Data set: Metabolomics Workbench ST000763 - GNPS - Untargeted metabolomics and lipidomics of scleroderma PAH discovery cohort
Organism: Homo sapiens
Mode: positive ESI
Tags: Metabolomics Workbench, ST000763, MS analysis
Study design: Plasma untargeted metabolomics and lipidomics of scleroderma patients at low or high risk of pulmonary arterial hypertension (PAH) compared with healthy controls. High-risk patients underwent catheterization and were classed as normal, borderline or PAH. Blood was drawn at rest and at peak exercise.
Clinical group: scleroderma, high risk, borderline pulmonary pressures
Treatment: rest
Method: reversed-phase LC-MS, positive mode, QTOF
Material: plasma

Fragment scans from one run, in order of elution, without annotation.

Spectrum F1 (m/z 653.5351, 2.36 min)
Big peaks (> 50 %): m/z 59.063
Mid-size peaks (15–50 %): m/z 184.072; 525.380; 554.369; 580.222; 593.498; 636.299
Small peaks (≤ 15 %): m/z 100.115; 123.093; 185.078; 371.227; 465.254; 524.168; 524.383; 546.368; 593.349; 635.412; 636.262; 636.322; 636.371; 651.338

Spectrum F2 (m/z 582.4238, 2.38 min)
Big peaks (> 50 %): m/z 524.370
Small peaks (≤ 15 %): m/z 104.108; 184.074; 506.360; 582.423

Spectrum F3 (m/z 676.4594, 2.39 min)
Big peaks (> 50 %): m/z 616.174; 676.452
Mid-size peaks (15–50 %): m/z 184.073
Small peaks (≤ 15 %): m/z 557.167

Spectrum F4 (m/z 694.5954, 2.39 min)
Big peaks (> 50 %): m/z 694.598
Mid-size peaks (15–50 %): m/z 579.534
Small peaks (≤ 15 %): m/z 83.085; 100.113; 184.073; 279.237; 297.248; 524.382; 525.379; 546.368; 577.458; 577.487; 595.253; 634.364; 634.445; 636.409; 677.506

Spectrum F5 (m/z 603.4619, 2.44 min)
Big peaks (> 50 %): m/z 321.211; 603.467

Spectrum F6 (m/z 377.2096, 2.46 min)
Big peaks (> 50 %): m/z 336.186
Small peaks (≤ 15 %): m/z 256.966; 321.026; 334.172

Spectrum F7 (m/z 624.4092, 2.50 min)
Big peaks (> 50 %): m/z 624.415
Mid-size peaks (15–50 %): m/z 59.064
Small peaks (≤ 15 %): m/z 100.112; 184.071; 184.092; 185.081; 240.920; 295.102; 296.061; 459.230; 465.185; 504.301; 506.323; 520.282; 524.371; 525.312; 525.366; 526.281; 553.443; 562.321; 564.327; 564.396; 579.241; 589.476; 606.391; 606.519; 607.368; 607.495

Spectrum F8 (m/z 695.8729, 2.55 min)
Big peaks (> 50 %): m/z 637.302; 638.308
Mid-size peaks (15–50 %): m/z 581.241; 582.244; 654.333; 655.331
Small peaks (≤ 15 %): m/z 59.063; 100.112; 337.026; 469.115; 525.178; 526.179; 687.281; 695.872

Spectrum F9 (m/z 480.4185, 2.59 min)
Big peaks (> 50 %): m/z 480.424
Mid-size peaks (15–50 %): m/z 427.365
Small peaks (≤ 15 %): m/z 88.080; 100.111; 165.086; 213.128; 223.068; 239.131; 239.161; 339.287; 381.349; 417.352; 417.382; 463.374; 463.402

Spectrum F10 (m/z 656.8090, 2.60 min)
Big peaks (> 50 %): m/z 637.306; 639.312
Mid-size peaks (15–50 %): m/z 581.242; 583.250; 656.808
Small peaks (≤ 15 %): m/z 337.026; 393.085; 525.180; 526.184; 527.185; 582.248; 584.254; 638.308; 640.316; 648.301; 654.330

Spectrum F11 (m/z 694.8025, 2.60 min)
Big peaks (> 50 %): m/z 579.536; 637.310; 694.803
Mid-size peaks (15–50 %): m/z 59.063; 100.114; 525.189; 581.247; 654.326; 656.278; 686.285
Small peaks (≤ 15 %): m/z 279.233; 337.018; 487.090; 547.106; 577.471; 654.355

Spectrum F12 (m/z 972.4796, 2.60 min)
Big peaks (> 50 %): m/z 637.305
Mid-size peaks (15–50 %): m/z 581.242; 654.333; 972.481
Small peaks (≤ 15 %): m/z 525.179; 638.309

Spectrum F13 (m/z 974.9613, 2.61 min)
Big peaks (> 50 %): m/z 637.306; 659.287; 974.957
Mid-size peaks (15–50 %): m/z 581.242; 638.309; 654.331
Small peaks (≤ 15 %): m/z 525.177; 582.251; 639.312; 640.320; 641.317; 655.333; 656.334; 660.283; 966.440

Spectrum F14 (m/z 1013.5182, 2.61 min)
Big peaks (> 50 %): m/z 637.306; 736.411
Mid-size peaks (15–50 %): m/z 654.332; 1013.521
Small peaks (≤ 15 %): m/z 100.113; 581.243; 638.305; 737.415; 974.927

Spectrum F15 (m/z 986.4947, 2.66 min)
Big peaks (> 50 %): m/z 637.304; 682.364
Mid-size peaks (15–50 %): m/z 654.332; 986.498
Small peaks (≤ 15 %): m/z 581.244; 616.170; 638.329; 659.286; 660.285; 675.269; 676.268; 677.254; 683.368; 945.519

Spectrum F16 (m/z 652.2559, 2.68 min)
Big peaks (> 50 %): m/z 635.293
Small peaks (≤ 15 %): m/z 184.073; 553.348; 579.209; 592.467

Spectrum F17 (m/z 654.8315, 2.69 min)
Big peaks (> 50 %): m/z 637.306
Mid-size peaks (15–50 %): m/z 581.242; 638.311
Small peaks (≤ 15 %): m/z 337.024; 393.085; 469.119; 525.179; 582.246

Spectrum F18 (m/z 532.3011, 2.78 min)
Big peaks (> 50 %): m/z 119.086
Mid-size peaks (15–50 %): m/z 120.090; 133.065; 398.203
Small peaks (≤ 15 %): m/z 134.068; 135.082; 235.151; 236.149; 237.166; 243.102; 263.128; 264.132; 307.117; 308.121; 397.198; 411.181; 412.184; 473.302

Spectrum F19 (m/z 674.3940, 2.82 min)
Big peaks (> 50 %): m/z 674.395
Mid-size peaks (15–50 %): m/z 433.155
Small peaks (≤ 15 %): m/z 100.113; 184.072; 321.029; 377.092; 527.302; 532.255; 575.289; 614.183; 616.178

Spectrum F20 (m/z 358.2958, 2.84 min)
Big peaks (> 50 %): m/z 341.093; 358.293
Mid-size peaks (15–50 %): m/z 298.273
Small peaks (≤ 15 %): m/z 87.045; 100.115; 149.023; 152.060; 165.070; 212.234; 229.043; 251.047; 256.262; 256.963; 265.060; 272.261; 313.145

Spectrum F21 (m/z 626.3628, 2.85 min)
Big peaks (> 50 %): m/z 88.113; 539.255
Mid-size peaks (15–50 %): m/z 88.077; 159.079
Small peaks (≤ 15 %): m/z 100.112; 231.082; 483.194; 609.264; 624.342

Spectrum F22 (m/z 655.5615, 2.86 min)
Big peaks (> 50 %): m/z 638.308; 655.561
Mid-size peaks (15–50 %): m/z 582.246
Small peaks (≤ 15 %): m/z 59.063; 525.177; 526.190; 581.238

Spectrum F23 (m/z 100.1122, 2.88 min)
Big peaks (> 50 %): m/z 55.058; 83.088; 100.114
Small peaks (≤ 15 %): m/z 53.042

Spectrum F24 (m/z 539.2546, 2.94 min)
Big peaks (> 50 %): m/z 539.257
Mid-size peaks (15–50 %): m/z 159.080
Small peaks (≤ 15 %): m/z 100.110; 107.049; 131.089; 133.066; 144.059; 145.065; 147.079; 175.019; 184.079; 231.079; 231.103; 253.120; 275.990; 283.048; 479.194; 479.234; 481.214; 483.198; 522.422

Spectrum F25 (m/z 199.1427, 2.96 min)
Big peaks (> 50 %): m/z 157.095; 199.140
Mid-size peaks (15–50 %): m/z 98.960; 98.976; 157.976; 158.010
Small peaks (≤ 15 %): m/z 54.990; 74.096; 85.941; 87.057; 97.037; 97.084; 114.090; 115.030; 116.061; 116.947; 129.104; 138.959; 181.066

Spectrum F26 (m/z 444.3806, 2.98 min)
Big peaks (> 50 %): m/z 444.378
Mid-size peaks (15–50 %): m/z 59.063
Small peaks (≤ 15 %): m/z 88.111; 100.111; 101.106; 133.078; 311.297; 324.220; 324.238; 325.309; 340.026; 363.365; 381.372; 381.379; 384.249; 399.254; 427.311

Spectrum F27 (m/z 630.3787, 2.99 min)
Big peaks (> 50 %): m/z 531.274; 630.378
Mid-size peaks (15–50 %): m/z 100.113; 119.086
Small peaks (≤ 15 %): m/z 83.087; 133.065; 235.148; 263.128; 307.120; 397.200; 411.179

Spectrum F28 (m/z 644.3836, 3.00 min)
Big peaks (> 50 %): m/z 435.169; 644.385
Mid-size peaks (15–50 %): m/z 229.002; 545.277
Small peaks (≤ 15 %): m/z 183.043; 379.106; 459.275

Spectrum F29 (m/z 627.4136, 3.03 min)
Big peaks (> 50 %): m/z 219.175; 627.414
Mid-size peaks (15–50 %): m/z 610.395
Small peaks (≤ 15 %): m/z 167.070; 203.146; 434.371

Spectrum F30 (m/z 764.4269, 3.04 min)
Big peaks (> 50 %): m/z 764.428
Mid-size peaks (15–50 %): m/z 617.177
Small peaks (≤ 15 %): m/z 100.114; 184.072; 531.246; 579.510; 579.532; 609.247; 616.167; 616.190; 618.175; 619.177; 619.235; 644.258; 660.340; 665.264; 665.293; 665.320; 679.410; 679.447; 702.412; 704.209; 704.278; 704.297; 720.351; 720.431

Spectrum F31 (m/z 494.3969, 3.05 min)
Big peaks (> 50 %): m/z 494.394
Mid-size peaks (15–50 %): m/z 100.112
Small peaks (≤ 15 %): m/z 83.089; 88.115; 102.128; 309.112; 365.192; 377.217; 395.162; 395.226; 395.257; 411.246; 431.385; 434.209; 441.399; 449.374; 459.386; 477.185; 477.302; 477.366; 477.383

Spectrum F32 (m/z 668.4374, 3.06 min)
Big peaks (> 50 %): m/z 608.497; 668.436
Mid-size peaks (15–50 %): m/z 100.113; 309.213; 310.218; 323.227; 324.230; 564.267; 569.380
Small peaks (≤ 15 %): m/z 59.065; 88.079; 119.084; 383.243; 384.264; 607.490; 608.191; 650.299; 651.312

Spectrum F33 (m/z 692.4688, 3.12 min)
Big peaks (> 50 %): m/z 593.359; 692.466
Small peaks (≤ 15 %): m/z 100.113; 184.072; 241.200; 307.112; 363.173; 397.183; 419.236; 475.295; 591.525; 631.491; 632.351; 632.462; 632.493; 632.527; 651.432

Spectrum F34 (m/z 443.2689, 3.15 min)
Big peaks (> 50 %): m/z 323.226; 443.266
Mid-size peaks (15–50 %): m/z 309.211; 383.249

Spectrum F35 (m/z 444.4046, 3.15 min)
Big peaks (> 50 %): m/z 100.113; 324.230
Mid-size peaks (15–50 %): m/z 310.214; 323.227; 384.254; 444.401
Small peaks (≤ 15 %): m/z 83.088; 309.210; 315.170; 384.292; 402.277

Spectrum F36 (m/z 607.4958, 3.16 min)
Big peaks (> 50 %): m/z 323.226; 607.499
Small peaks (≤ 15 %): m/z 341.235

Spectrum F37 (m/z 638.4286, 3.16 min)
Big peaks (> 50 %): m/z 638.427
Mid-size peaks (15–50 %): m/z 59.063
Small peaks (≤ 15 %): m/z 363.186; 419.231; 475.315; 526.179; 553.251; 553.274; 581.233; 582.245; 582.265; 593.364; 621.284; 621.320

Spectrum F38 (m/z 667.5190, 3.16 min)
Big peaks (> 50 %): m/z 667.517
Mid-size peaks (15–50 %): m/z 309.211; 323.226; 607.494
Small peaks (≤ 15 %): m/z 88.077; 383.247

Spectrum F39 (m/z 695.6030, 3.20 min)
Big peaks (> 50 %): m/z 351.307
Mid-size peaks (15–50 %): m/z 695.597
Small peaks (≤ 15 %): m/z 350.302; 580.539; 635.458

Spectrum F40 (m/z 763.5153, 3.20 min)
Big peaks (> 50 %): m/z 763.514
Mid-size peaks (15–50 %): m/z 727.556
Small peaks (≤ 15 %): m/z 100.114; 219.176; 309.218; 383.230; 383.248; 383.265; 401.258; 419.197; 419.226; 479.211; 479.223; 616.174; 616.407; 630.435; 635.493; 653.502; 690.453; 703.451; 703.492; 704.387; 705.472; 722.445; 727.511

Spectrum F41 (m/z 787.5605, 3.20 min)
Big peaks (> 50 %): m/z 443.262; 787.561
Mid-size peaks (15–50 %): m/z 727.538
Small peaks (≤ 15 %): m/z 184.078; 309.207; 367.283; 383.251; 443.320; 443.348; 503.184; 503.203; 607.485; 635.478; 653.487; 653.511; 667.500; 667.526; 668.521; 727.418; 727.462; 727.500; 727.573

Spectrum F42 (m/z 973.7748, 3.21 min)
Big peaks (> 50 %): m/z 689.500; 973.769
Mid-size peaks (15–50 %): m/z 629.483
Small peaks (≤ 15 %): m/z 437.261; 615.456; 615.485; 913.703; 913.727; 913.758

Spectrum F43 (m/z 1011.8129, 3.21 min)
Big peaks (> 50 %): m/z 667.519; 1011.807
Small peaks (≤ 15 %): m/z 309.208; 635.488; 653.518; 727.529; 951.587; 951.717

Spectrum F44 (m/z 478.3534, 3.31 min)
Big peaks (> 50 %): m/z 88.077; 88.114; 478.356
Small peaks (≤ 15 %): m/z 391.284

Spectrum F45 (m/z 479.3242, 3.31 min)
Big peaks (> 50 %): m/z 479.331
Mid-size peaks (15–50 %): m/z 59.064; 88.077; 88.113
Small peaks (≤ 15 %): m/z 70.069; 89.081; 89.119; 149.023; 279.139; 336.192; 356.077; 396.190; 461.196

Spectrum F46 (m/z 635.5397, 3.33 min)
Big peaks (> 50 %): m/z 635.533
Mid-size peaks (15–50 %): m/z 355.219
Small peaks (≤ 15 %): m/z 59.063; 59.086; 100.113; 309.076; 337.203; 456.208; 531.243; 536.369; 536.401; 553.256; 562.264; 575.204; 575.298; 575.368; 618.353

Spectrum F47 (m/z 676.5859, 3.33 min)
Big peaks (> 50 %): m/z 676.586
Mid-size peaks (15–50 %): m/z 100.113; 616.175
Small peaks (≤ 15 %): m/z 83.087; 184.071; 279.222; 279.237; 498.156; 557.162; 559.480; 577.487; 616.434; 617.167

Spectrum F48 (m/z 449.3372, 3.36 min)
Big peaks (> 50 %): m/z 59.063; 449.339
Small peaks (≤ 15 %): m/z 84.083; 215.085; 238.962; 260.985; 348.199; 366.197; 366.213; 367.272; 389.124; 389.188; 389.239; 389.258; 414.328; 432.347

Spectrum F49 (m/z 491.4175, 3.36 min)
Big peaks (> 50 %): m/z 100.113
Mid-size peaks (15–50 %): m/z 101.116
Small peaks (≤ 15 %): m/z 83.087; 149.025; 175.060; 233.102; 234.105; 392.290; 431.246; 474.166

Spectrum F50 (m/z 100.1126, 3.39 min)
Big peaks (> 50 %): m/z 55.058; 83.088; 100.115
Small peaks (≤ 15 %): m/z 53.042

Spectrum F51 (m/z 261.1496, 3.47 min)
Big peaks (> 50 %): m/z 98.975
Mid-size peaks (15–50 %): m/z 99.981; 140.000; 141.006; 159.033; 160.037; 201.025
Small peaks (≤ 15 %): m/z 54.988; 141.049; 142.936; 158.998; 160.001; 201.061; 201.077; 219.128; 220.101
